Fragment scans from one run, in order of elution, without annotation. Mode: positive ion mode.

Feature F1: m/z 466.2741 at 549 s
157.0957 7
183.0418 7
189.0509 7
220.1116 8
221.1139 6
234.1283 16
235.1352 27
236.1380 6
250.1597 100
251.1633 16
260.1432 9
316.2067 12
339.2877 15
427.1908 10
445.1982 11
447.2871 7
464.2546 16
466.2726 91

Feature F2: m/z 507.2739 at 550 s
130.0841 32
161.1371 17
191.0321 26
203.0328 21
234.1248 23
243.0654 27
250.1620 64
257.0803 20
265.0858 21
313.1439 100
397.0939 24
415.1057 57
416.1157 20
483.1738 35
504.3339 43
504.8356 19
505.2614 34
507.2755 58

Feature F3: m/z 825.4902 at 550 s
181.0836 58
182.0866 6
281.0732 4
300.0883 7
313.1426 5
334.1144 7
335.1267 10
336.1300 4
343.1769 2
343.2245 86
344.2325 12
403.1900 20
404.1905 6
443.2167 2
445.2928 100
446.2951 28
447.3010 5
823.3029 2

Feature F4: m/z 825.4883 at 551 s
181.0831 63
182.0853 6
313.1415 6
334.1174 4
335.1236 8
343.2234 81
344.2279 14
345.2278 3
381.2067 4
382.2117 2
403.1874 13
404.1931 5
445.2915 100
446.2944 30
447.2986 6
823.2843 3

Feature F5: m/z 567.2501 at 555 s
201.0428 7
234.1283 17
235.1337 8
244.0603 44
245.0655 8
248.1438 4
250.1597 54
251.1635 10
252.1780 6
272.0558 100
273.0602 16
274.0708 10
338.0989 4
497.2470 3
521.2092 38
522.2105 19
523.2303 9
567.2488 43

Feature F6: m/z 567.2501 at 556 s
201.0423 9
232.1142 4
234.1289 17
244.0607 39
245.0655 10
250.1599 28
251.1586 5
252.1753 5
258.0772 4
272.0558 100
273.0570 17
274.0684 5
311.2965 4
338.1005 4
521.2120 18
522.2128 12
523.2296 10
567.2482 21

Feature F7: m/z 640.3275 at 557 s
121.0276 21
150.0545 17
161.1331 14
163.1473 9
166.0504 100
167.0544 8
175.0387 19
187.0401 8
203.0709 60
204.0717 7
217.1216 6
234.1132 7
245.0810 7
313.1444 10
396.2530 86
397.2590 21
440.2487 12
640.3282 45

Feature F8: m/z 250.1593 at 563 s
81.0685 14
110.9758 34
128.9834 14
168.0963 19
180.0789 27
181.0868 66
183.1016 14
195.0660 15
196.1122 23
197.1175 13
200.1159 16
209.1196 35
218.1239 98
220.1090 49
227.1293 21
234.1266 91
235.1328 26
250.1612 100

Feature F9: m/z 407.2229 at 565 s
191.0355 3
203.0346 4
227.0710 3
229.0858 1
230.0582 2
245.0807 51
246.0856 9
247.0837 2
319.1963 1
337.2027 1
351.1598 1
407.2224 100

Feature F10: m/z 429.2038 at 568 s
99.0816 5
171.0832 5
173.1007 5
189.0539 6
211.1459 6
216.1786 6
222.0881 8
241.1911 7
257.1290 5
267.0532 6
312.6679 7
327.2153 5
337.2067 10
393.3377 5
427.1826 7
427.2183 11
427.3421 6
429.2053 100

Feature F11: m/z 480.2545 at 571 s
168.0831 17
180.0805 13
181.0881 18
182.0974 13
183.0418 17
183.1037 9
196.1121 36
197.1180 9
213.0542 14
250.1576 10
251.0723 17
252.1756 100
253.1799 37
353.3051 27
412.1989 9
424.1880 39
425.1944 9
480.2524 25

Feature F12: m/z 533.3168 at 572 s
220.1122 7
234.1286 10
235.1344 13
236.1382 3
250.1595 100
251.1636 22
533.3195 2

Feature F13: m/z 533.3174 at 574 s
203.1807 3
205.0890 3
206.0923 4
218.0936 4
220.1126 11
229.0853 4
234.1276 14
235.1367 15
236.1392 5
250.1604 100
251.1623 24
252.1712 4
277.1778 3
278.1854 3
283.2644 3
313.1485 3
407.3208 3
531.2982 3

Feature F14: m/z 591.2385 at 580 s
81.0324 21
121.0263 21
175.0387 47
196.1116 24
203.0727 42
221.0443 23
234.1270 22
248.1405 44
250.1586 22
265.0824 21
323.0958 35
338.1037 22
349.1429 67
350.2145 49
369.1315 20
381.2097 72
589.2640 41
591.2397 100

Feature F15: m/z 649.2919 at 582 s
189.0547 18
243.1030 16
255.1021 8
266.1571 8
280.1731 12
284.0563 11
310.0698 17
310.1058 18
324.0858 11
338.1027 21
339.1086 9
340.1181 28
390.0959 9
405.2439 13
406.2471 10
420.1444 19
421.1533 7
649.2919 100

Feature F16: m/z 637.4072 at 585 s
189.0559 18
196.1134 17
217.0853 11
217.1193 17
228.1336 17
229.0851 12
257.0780 11
259.0998 14
313.1465 22
325.1419 15
338.0979 12
381.2033 19
475.3150 10
571.2323 32
577.3811 19
635.2711 12
635.3391 14
637.4048 100

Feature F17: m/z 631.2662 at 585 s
95.0835 15
121.0275 18
161.1337 12
175.0371 13
181.0872 14
189.0532 28
229.0877 38
251.0695 25
255.1013 48
256.1042 13
269.1182 18
334.1132 38
335.1245 37
338.1065 16
403.1901 64
404.1950 16
405.2426 49
631.2681 100

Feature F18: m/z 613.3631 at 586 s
121.0281 12
133.0529 6
150.0550 48
151.0575 6
161.1325 4
166.0498 26
218.1174 4
245.0815 7
246.0862 4
313.1433 5
314.1494 5
328.1881 5
396.2535 100
397.2556 32
418.1008 5
542.2291 9
610.2810 5
611.2905 5

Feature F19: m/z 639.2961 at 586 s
121.0273 36
189.0550 54
217.1179 29
229.0883 20
257.0792 31
259.0962 21
271.0969 18
311.1274 33
313.1435 36
325.1441 44
381.2082 30
503.1706 25
553.2253 18
571.2301 100
572.2307 24
637.3549 21
637.4050 66
639.3034 28

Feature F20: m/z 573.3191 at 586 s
81.0304 7
125.0555 12
220.1114 6
234.1274 13
235.1366 16
243.1702 8
250.1601 100
251.1644 16
265.0830 7
313.1461 14
324.1201 10
325.1440 16
339.1554 7
345.2417 28
346.2440 16
381.2055 93
382.2072 28
573.3176 13

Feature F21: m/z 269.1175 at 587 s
93.0694 6
121.1003 4
131.0485 24
161.0605 3
177.0581 5
189.0563 52
190.0578 13
197.0541 3
199.0388 6
201.0505 4
209.0982 4
211.0699 5
216.0705 3
216.1456 4
228.1440 3
239.0726 4
267.1235 4
269.1199 100

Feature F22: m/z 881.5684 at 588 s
265.0814 2
353.3061 2
427.2247 100
428.2289 23
429.2353 5
477.3305 4
479.3483 19
480.3532 8

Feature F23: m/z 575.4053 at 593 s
86.0962 100
87.1010 9
120.0798 16
183.1504 19
199.1805 24
211.1425 14
227.1779 23
250.1602 15
324.2300 13
340.2615 21
345.2396 12
381.2086 22
382.2105 11
453.3432 7
462.3212 14
462.8206 8
518.8641 14
519.3646 7

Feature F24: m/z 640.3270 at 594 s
121.0284 46
150.0551 16
161.1335 9
166.0494 90
175.0390 22
187.0391 9
203.0709 96
204.0747 10
328.1918 13
337.0233 12
393.0868 8
396.2539 100
397.2576 30
398.2602 8
581.2411 19
637.3052 17
638.3096 11
640.3267 51

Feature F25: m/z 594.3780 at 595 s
161.1333 7
257.0786 5
313.1454 6
313.2063 9
331.2194 13
338.1071 5
349.1404 8
359.2039 7
381.2021 20
382.2090 9
397.2611 5
410.7575 7
580.3868 9
580.8849 6
591.2961 5
591.4001 7
592.2601 6
594.3765 100

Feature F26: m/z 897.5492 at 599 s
403.2826 100
404.2851 25
405.2902 3
415.1862 2
517.2567 57
518.2600 17
519.2642 3

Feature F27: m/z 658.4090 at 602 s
180.0807 5
181.0887 36
182.0909 8
196.1115 27
224.1075 7
266.1568 7
306.1462 70
307.1472 6
313.1424 5
375.2523 43
376.2533 15
403.2812 14
417.2056 5
419.2131 5
427.2179 10
595.1649 5
596.1621 5
658.4114 100

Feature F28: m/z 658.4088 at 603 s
181.0885 28
182.0905 5
189.0566 6
196.1118 17
224.1133 7
243.0989 6
259.0968 6
306.1502 44
307.1482 7
338.1017 5
351.1550 12
375.2505 44
403.2832 15
419.2182 12
420.2203 6
655.3138 7
656.3809 5
658.4091 100

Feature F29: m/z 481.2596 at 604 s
85.0646 7
189.0567 10
251.0667 20
252.1795 9
257.0778 26
275.0938 8
281.0840 8
297.1122 11
300.1290 9
303.1231 8
311.1268 10
329.1381 10
379.1902 9
397.2030 42
398.2047 18
399.2085 8
479.3522 15
481.2622 100

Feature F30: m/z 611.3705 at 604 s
133.0536 15
150.0546 30
161.1328 17
166.0499 29
229.0885 8
257.0853 8
313.1407 10
339.1034 9
350.1526 9
387.2251 8
396.2523 39
403.1887 8
485.1596 19
486.1713 9
609.2819 12
609.3346 7
609.4476 7
611.3691 100

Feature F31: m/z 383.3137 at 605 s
123.1192 2
127.0373 2
135.1173 3
145.0633 2
193.0452 2
203.0360 3
215.0322 7
215.0729 2
229.0869 3
257.0801 11
258.0831 4
271.0966 6
313.1451 28
314.1466 11
381.2100 3
381.2435 2
381.3005 7
383.3132 100

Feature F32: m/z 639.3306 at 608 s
121.0286 60
181.0889 36
189.0574 27
196.1131 55
203.0710 41
217.1200 16
232.0940 15
238.1613 15
243.1006 46
266.1554 55
273.0753 15
284.1646 27
310.1074 23
394.2380 100
396.2520 20
536.2130 18
637.3500 17
639.3362 15

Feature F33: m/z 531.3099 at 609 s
159.1178 3
215.0347 9
215.0703 3
217.0485 4
229.0501 2
229.0863 3
238.1611 3
245.0791 3
257.0819 21
259.0981 3
271.0987 10
313.1438 100
314.1470 23
315.1495 2
426.2097 2
459.2768 2
517.3243 7
529.3594 3

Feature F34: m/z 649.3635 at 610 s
105.0330 35
106.0364 2
166.0487 3
254.1182 100
255.1213 14
256.1279 2
284.0521 3
324.0856 2
338.1055 4
339.1095 5
396.2546 6
397.2541 3
417.2031 2
418.2070 2
523.4044 2
647.2622 2
649.3631 4

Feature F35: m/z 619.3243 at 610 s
121.0271 4
161.1320 7
196.1223 4
203.0697 3
217.1177 6
233.1127 3
243.0977 3
255.0666 6
266.1587 5
267.0590 9
339.1645 3
375.2521 39
376.2527 11
381.2037 4
391.2794 3
491.3735 14
499.1407 7
619.3250 100

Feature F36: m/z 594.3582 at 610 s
121.0283 17
129.0709 6
157.0643 10
166.0505 20
169.0630 6
171.0818 5
175.0405 10
187.0414 7
199.1115 31
200.1137 5
203.0700 100
204.0711 7
245.0799 47
328.1889 7
396.2532 88
397.2549 19
496.2856 11
594.3615 6

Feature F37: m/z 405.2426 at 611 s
147.1193 3
149.1294 3
161.1324 5
175.0387 3
189.0536 10
203.0704 4
213.0903 7
229.0847 3
243.1015 5
244.1103 14
245.1132 6
255.1046 5
269.1196 4
373.2184 4
374.2274 3
403.1888 7
403.2296 6
405.2418 100

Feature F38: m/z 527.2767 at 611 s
119.0841 1
161.1324 14
175.0367 1
189.0570 8
190.0592 3
221.1185 1
242.0957 1
243.1011 2
265.0878 2
313.1397 2
365.1351 8
366.1405 2
425.2088 22
426.2138 12
427.2189 1
524.3633 1
525.3839 2
527.2757 100

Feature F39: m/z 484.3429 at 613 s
150.0926 100
189.0526 13
217.0459 8
229.0873 10
243.1031 10
245.0828 7
259.0994 15
260.0993 8
281.0802 8
281.2332 8
283.1393 7
326.1621 8
466.3273 25
467.3391 18
481.3608 22
482.2748 7
482.3602 7
484.3471 81

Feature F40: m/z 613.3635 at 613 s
121.0267 10
150.0552 56
161.1317 31
166.0501 57
251.0671 10
281.0769 13
339.1554 8
381.2080 14
381.2922 8
382.3022 11
391.2216 8
396.2538 100
397.2562 13
491.3760 10
611.2650 9
611.3049 16
611.3403 13
611.3943 12

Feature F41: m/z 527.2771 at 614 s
119.0845 1
161.1318 6
162.1339 1
189.0538 3
203.0724 1
243.1035 1
265.0812 1
313.1349 1
356.2460 3
356.7524 1
357.2485 1
365.1369 10
365.2488 1
366.1390 2
425.2105 16
426.2101 7
427.2223 2
527.2777 100

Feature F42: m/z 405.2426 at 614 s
131.0483 16
161.1335 12
163.1461 14
176.0448 12
189.0553 100
190.0601 16
203.0709 22
213.0907 18
229.0862 17
243.1027 34
244.1085 42
245.1148 28
255.1017 57
269.1169 55
281.1191 14
403.1889 14
403.2292 17
405.2438 84

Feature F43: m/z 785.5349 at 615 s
166.0508 3
229.0879 3
253.0864 3
265.0845 13
266.0859 4
267.0621 3
285.1091 4
325.1508 2
381.2988 13
382.3026 5
396.2571 4
427.2253 100
428.2271 30
429.2321 6
783.4667 3

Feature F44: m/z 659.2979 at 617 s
161.1322 10
193.0781 5
196.1064 4
201.0533 7
209.1203 8
217.1212 12
218.1210 4
259.1000 9
265.0863 19
266.0863 6
313.1409 6
417.2033 70
418.2073 30
419.2101 4
656.3902 7
657.3238 5
657.3657 6
659.3001 100

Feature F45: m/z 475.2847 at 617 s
203.0336 18
204.0356 6
217.0508 15
229.0500 11
229.0852 5
243.0666 5
245.0773 9
247.0950 6
251.0672 16
259.0966 100
260.1017 23
261.1056 6
285.1099 15
301.1453 6
313.1181 6
313.1423 12
418.2513 4
475.2844 45

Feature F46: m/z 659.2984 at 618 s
119.0839 17
221.1170 12
229.0815 13
245.0794 11
252.0746 12
253.1008 11
265.0857 22
282.0682 11
335.1203 11
417.2044 66
418.2035 33
428.2349 13
500.1690 22
501.1709 19
656.2709 11
657.3263 11
657.3693 11
659.3002 100

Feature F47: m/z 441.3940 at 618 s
121.0995 10
123.0412 16
137.0567 10
149.1338 16
165.0889 16
177.1599 12
181.0890 9
241.0830 15
245.0830 17
265.1322 10
306.0995 15
387.0903 8
393.2009 8
404.1944 10
421.2175 13
423.3814 9
439.2235 12
441.3929 100

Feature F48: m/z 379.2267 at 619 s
85.0287 5
121.0280 72
122.0293 9
186.0694 7
191.0322 5
209.0812 6
216.0950 6
229.0462 11
245.0802 8
257.0774 41
267.1214 5
271.0975 15
293.1537 7
297.1188 6
311.1624 18
313.0857 7
313.1438 100
314.1540 26

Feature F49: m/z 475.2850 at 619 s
161.1258 22
189.0560 20
203.0350 40
217.0487 25
229.0958 34
244.1049 18
245.1169 36
250.0622 38
251.0659 100
258.0811 17
259.0955 86
269.0849 29
301.1421 21
306.1268 26
313.2680 16
362.1870 45
418.2590 41
475.2827 58

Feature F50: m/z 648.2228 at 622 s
189.0570 8
190.0595 6
267.0488 6
272.0562 9
277.0714 6
280.0613 10
284.0535 7
297.1040 8
310.1052 38
311.1090 6
338.1017 52
339.1071 11
340.1185 43
341.1204 10
403.1283 6
405.2439 8
646.2856 9
648.2242 100

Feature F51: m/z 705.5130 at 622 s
95.0853 5
131.0865 5
133.1047 4
135.1177 4
161.1302 4
181.0865 4
184.0740 6
243.0995 5
307.1324 4
313.1415 4
338.0980 11
476.1415 4
576.5074 4
577.5167 4
702.4748 4
703.2933 4
703.4547 5
705.5096 100

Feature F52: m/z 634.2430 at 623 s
189.0565 9
243.1003 8
252.0637 12
267.0531 8
268.0598 10
292.0952 23
306.1106 11
313.1413 12
322.1039 20
340.1145 9
403.1910 10
482.0838 12
550.1462 54
551.1531 13
565.1711 71
566.1766 55
567.1710 14
634.2457 100

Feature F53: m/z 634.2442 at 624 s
217.1224 37
255.0508 24
255.1350 22
256.0663 19
268.0564 20
292.0947 37
309.1089 26
313.1472 66
323.1203 20
338.1055 22
403.1895 41
405.2425 20
520.0917 25
550.1514 79
565.1738 96
566.1750 76
567.1705 25
634.2374 100

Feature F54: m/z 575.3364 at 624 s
81.0308 15
109.1006 8
125.0565 7
173.1292 6
227.0701 7
243.1746 23
245.0822 13
256.0911 7
283.0956 7
325.1419 22
345.2395 36
346.2395 9
381.2062 100
382.2086 17
476.2816 14
573.3297 9
573.4332 22
573.4830 9

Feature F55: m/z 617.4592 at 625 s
135.1236 2
175.0399 3
203.0702 4
219.1780 2
243.0968 2
245.0813 3
267.0627 2
313.1434 2
349.1795 2
381.2108 6
382.2049 2
383.2138 2
471.1954 2
579.3091 2
614.4464 2
615.3274 4
615.3813 3
617.4588 100

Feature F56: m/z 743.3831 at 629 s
159.1181 5
169.1221 5
207.1056 4
217.1214 5
220.1122 14
234.1290 16
235.1326 14
236.1362 5
250.1589 100
251.1633 26
252.1779 8
308.2918 6
335.1236 11
336.1293 5
348.0531 4
496.3076 5
740.4059 4
741.3397 6

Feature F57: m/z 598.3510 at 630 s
95.0852 14
107.0867 8
155.0863 10
189.0519 8
221.1545 11
232.1049 9
254.1096 12
269.1185 22
294.1082 8
496.2842 100
497.2916 35
501.2543 10
555.3167 18
595.3575 9
595.3941 11
596.2545 9
596.4083 9
598.3480 64

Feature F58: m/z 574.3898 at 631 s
81.0705 6
121.0281 40
122.0336 7
125.0590 7
150.0557 16
163.1472 10
166.0500 75
167.0539 6
217.1190 15
243.1745 18
328.1913 13
345.2408 27
349.1400 9
396.2527 100
397.2565 36
556.3759 10
572.3861 7
574.3887 43

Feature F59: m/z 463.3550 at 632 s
95.0846 7
123.0399 8
125.1324 7
134.0922 7
156.9723 7
166.1022 9
194.2066 7
195.1271 11
203.1708 8
204.1463 8
213.0504 8
243.1064 7
266.1564 11
293.1029 7
308.1086 11
310.0567 10
461.3651 11
463.3567 100

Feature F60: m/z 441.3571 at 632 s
99.0462 2
121.0988 2
123.1144 2
137.0540 2
149.1349 2
189.1649 2
204.0713 2
205.1239 2
205.2026 2
229.0882 2
245.0865 3
273.0804 2
297.0713 2
311.1559 2
353.2899 2
425.3800 2
439.2507 14
441.3552 100

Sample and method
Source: Citrus sinensis
Acquired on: maXis 4G
Preparation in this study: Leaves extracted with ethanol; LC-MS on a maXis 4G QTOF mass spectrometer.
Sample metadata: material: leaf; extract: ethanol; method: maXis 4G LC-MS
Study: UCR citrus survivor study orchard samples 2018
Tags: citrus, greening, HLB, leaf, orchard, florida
